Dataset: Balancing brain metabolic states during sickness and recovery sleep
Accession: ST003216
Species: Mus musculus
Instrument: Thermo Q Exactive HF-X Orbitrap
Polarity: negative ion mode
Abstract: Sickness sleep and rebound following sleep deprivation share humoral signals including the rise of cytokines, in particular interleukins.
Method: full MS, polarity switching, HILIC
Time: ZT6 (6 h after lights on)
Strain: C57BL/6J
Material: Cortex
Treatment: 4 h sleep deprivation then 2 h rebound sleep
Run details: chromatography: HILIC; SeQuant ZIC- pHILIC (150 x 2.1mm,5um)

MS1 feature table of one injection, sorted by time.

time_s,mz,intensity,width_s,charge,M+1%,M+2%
692,612.758,5.2e5,10,1,29,37
692,690.917,3.8e5,10,-,-,-
692,306.876,3.2e5,6,-,-,-
693,115.076,4.0e6,9,-,-,-
693,174.938,2.8e6,13,-,-,-
693,168.991,2.5e6,9,-,-,-
693,514.953,1.5e6,9,1,13,-
693,394.837,5.0e5,31,-,-,-
693,217.893,3.6e5,9,-,-,-
693,307.876,3.5e5,10,-,-,-
694,143.108,3.3e6,7,-,-,-
694,205.035,2.9e6,8,1,7,-
694,352.900,7.9e5,59,-,-,-
694,174.999,4.8e5,15,-,-,-
696,121.029,4.1e6,16,-,-,-
696,138.019,3.6e6,4,-,-,-
696,174.975,2.7e6,11,-,-,-
696,129.092,2.4e6,13,-,-,-
696,73.029,2.1e6,25,-,-,-
696,174.969,6.6e5,17,-,-,-
696,254.923,5.6e5,27,-,-,-
696,165.041,4.6e5,54,-,-,-
696,92.022,3.2e5,21,-,-,-
697,157.123,4.2e6,31,-,-,-
697,314.899,3.9e6,9,-,-,-
697,174.939,1.3e6,4,-,-,-
697,156.962,7.9e5,11,-,-,-
697,174.944,6.7e5,16,-,-,-
697,350.974,4.4e5,11,-,-,-
697,490.863,2.9e5,9,-,-,-
698,219.175,2.9e6,4,-,-,-
698,890.787,3.8e5,12,-,-,-
699,96.969,3.0e6,11,-,-,-
700,101.061,4.3e6,11,-,-,-
700,174.974,2.1e6,6,-,-,-
700,112.051,1.5e6,15,-,-,-
701,368.999,5.6e5,7,-,-,-
702,156.930,7.7e5,9,-,-,-
702,230.530,4.5e5,8,-,-,-
703,174.284,3.9e5,11,-,-,-
706,101.061,4.4e6,13,-,-,-
706,121.029,4.1e6,22,-,-,-
706,143.108,3.2e6,9,-,-,-
706,174.952,2.8e6,17,-,-,-
706,174.976,2.3e6,9,-,-,-
706,129.092,2.3e6,7,-,-,-
706,156.962,7.4e5,21,-,-,-
706,156.951,3.7e5,13,-,-,-
706,608.830,3.0e5,19,-,-,-
707,93.034,4.0e6,8,-,-,-
707,174.939,1.7e6,4,-,-,-
708,138.020,3.8e6,13,-,-,-
709,143.108,3.3e6,8,-,-,-
709,432.866,1.4e6,20,-,-,-
709,156.961,7.0e5,7,-,-,-
709,296.882,6.2e5,18,1,12,-
709,135.945,4.2e5,52,-,-,-
710,176.961,4.1e6,9,-,-,-
710,87.045,3.1e6,4,-,-,-
710,174.938,2.3e6,11,-,-,-
710,278.871,3.0e5,17,-,-,-
711,219.175,3.4e6,9,-,-,-
711,174.952,2.9e6,31,-,-,-
711,84.009,2.0e6,4,-,-,-
711,158.925,1.2e6,27,-,-,-
711,350.910,6.5e5,26,-,-,-
711,174.977,5.6e5,7,-,-,-
711,103.999,3.7e5,16,-,-,-
712,234.936,6.6e5,19,-,-,-
712,354.879,4.0e5,58,-,-,-
712,350.867,3.7e5,12,-,-,-
714,174.938,2.2e6,4,-,-,-
714,174.998,3.7e5,13,-,-,-
714,165.951,2.9e5,25,-,-,-
715,129.092,2.4e6,10,-,-,-
716,93.035,3.5e6,7,-,-,-
717,85.029,5.2e5,74,-,-,-
717,521.983,3.8e5,10,-,-,-
718,112.052,1.4e6,21,-,-,-
718,350.973,3.7e5,15,-,-,-
718,129.039,3.2e5,168,-,-,-
719,93.034,4.0e6,20,-,-,-
719,138.020,3.9e6,6,-,-,-
719,84.009,1.9e6,9,-,-,-
719,129.019,9.6e5,11,-,-,-
719,173.009,3.8e5,8,-,-,-
720,87.045,3.3e6,12,-,-,-
720,332.910,1.5e6,107,-,-,-
720,338.989,1.5e6,9,1,6,-
720,168.991,8.1e5,9,-,-,-
720,514.953,3.2e5,9,-,-,-
721,89.024,1.1e6,121,-,-,-
724,73.029,1.9e6,7,-,-,-
724,176.936,1.6e6,7,-,-,-
724,334.889,6.4e5,35,-,-,-
724,237.007,5.2e5,8,-,-,-
726,129.092,2.4e6,11,-,-,-
726,174.937,2.1e6,11,-,-,-
726,84.009,2.0e6,13,-,-,-
726,174.943,5.2e5,35,-,-,-
727,96.970,2.6e6,11,-,-,-
727,112.052,1.4e6,4,1,5,-
727,156.930,6.5e5,15,-,-,-
727,350.867,3.9e5,18,-,-,-
727,138.935,3.7e5,17,-,-,-
728,101.061,4.5e6,18,-,-,-
728,214.937,1.5e6,24,-,-,-
729,138.020,4.0e6,13,-,-,-
729,156.950,6.5e5,31,-,-,-
730,174.938,2.0e6,10,-,-,-
731,236.912,1.2e6,9,-,-,-
733,96.970,2.3e6,8,-,-,-
735,129.092,2.4e6,6,-,-,-
735,174.964,6.2e5,31,-,-,-
735,626.840,3.0e5,20,-,-,-
737,272.887,3.0e5,18,-,-,-
738,121.029,4.2e6,10,-,-,-
738,101.061,4.2e6,4,-,-,-
738,93.034,4.1e6,7,-,-,-
738,219.175,3.4e6,24,-,-,-
738,96.970,2.3e6,8,-,-,-
738,275.882,6.8e5,21,-,-,-
738,156.962,6.3e5,48,-,-,-
738,174.944,4.2e5,13,-,-,-
738,350.973,4.0e5,57,-,-,-
738,256.871,3.1e5,24,-,-,-
739,174.975,2.0e6,11,-,-,-
739,327.840,3.5e5,11,-,-,-
742,129.092,2.5e6,8,-,-,-
743,121.029,4.1e6,10,-,-,-
743,358.838,4.7e5,15,-,-,-
744,174.937,1.4e6,11,-,-,-
745,336.869,2.6e6,20,-,-,-
745,174.953,2.3e6,37,-,-,-
746,219.175,3.3e6,4,-,-,-
746,96.969,2.2e6,6,-,-,-
746,73.029,1.8e6,12,-,-,-
746,171.139,1.5e6,132,-,-,-
746,512.832,7.8e5,20,-,-,-
747,101.061,4.3e6,4,-,-,-
747,93.034,4.0e6,7,-,-,-
747,143.108,3.4e6,35,-,-,-
747,87.045,3.3e6,40,-,-,-
747,178.915,9.3e5,18,-,-,-
747,138.935,3.6e5,12,-,-,-
748,174.975,1.7e6,9,-,-,-
748,112.052,1.5e6,24,-,-,-
748,102.056,7.5e5,423,-,-,-
748,156.950,5.9e5,21,-,-,-
749,121.029,4.1e6,17,-,-,-
749,219.175,3.4e6,10,-,-,-
749,129.092,2.3e6,9,-,-,-
749,174.952,2.2e6,17,-,-,-
752,73.029,2.0e6,6,-,-,-
752,350.865,3.4e5,36,-,-,-
753,350.909,5.3e5,28,-,-,-
754,101.061,4.3e6,9,-,-,-
754,93.034,4.1e6,18,-,-,-
754,129.092,2.4e6,10,-,-,-
754,89.024,1.2e6,33,-,-,-
754,174.914,2.9e5,52,-,-,-
755,138.020,3.8e6,10,-,-,-
757,128.035,4.6e6,4,-,-,-
757,174.977,3.6e5,18,-,-,-
758,143.108,3.4e6,12,-,-,-
761,138.020,3.7e6,4,-,-,-
761,802.805,3.2e5,16,-,-,-
762,73.029,1.9e6,8,-,-,-
762,496.026,8.1e5,9,1,16,-
762,534.871,4.2e5,103,-,-,-
762,302.052,3.7e5,7,-,-,-
763,174.953,2.0e6,13,-,-,-
763,166.994,1.3e6,4,-,-,-
763,320.062,1.0e6,8,1,13,-
763,350.910,6.2e5,10,-,-,-
764,96.969,2.3e6,19,-,-,-
764,174.970,3.9e5,11,-,-,-
765,174.952,1.9e6,35,-,-,-
766,219.175,3.6e6,11,-,-,-
767,138.020,4.0e6,7,-,-,-
767,196.938,1.0e6,153,-,-,-
767,237.908,8.1e5,9,-,-,-
768,101.061,4.5e6,24,-,-,-
768,129.092,2.5e6,15,-,-,-
768,174.975,1.7e6,24,-,-,-
768,166.994,1.4e6,12,-,-,-
770,94.990,4.3e6,4,-,-,-
770,176.961,2.8e6,29,-,-,-
770,218.898,4.0e5,16,-,-,-
771,138.020,3.8e6,15,-,-,-
771,143.108,3.4e6,7,-,-,-
771,73.029,2.1e6,12,1,6,-
772,96.970,2.2e6,15,-,-,-
772,84.009,2.0e6,8,-,-,-
775,174.948,3.3e5,10,-,-,-
776,174.976,1.4e6,15,-,-,-
777,112.937,1.0e6,12,-,-,-
779,157.123,4.3e6,4,-,-,-
779,288.901,3.8e5,12,-,-,-
783,129.092,2.6e6,10,-,-,-
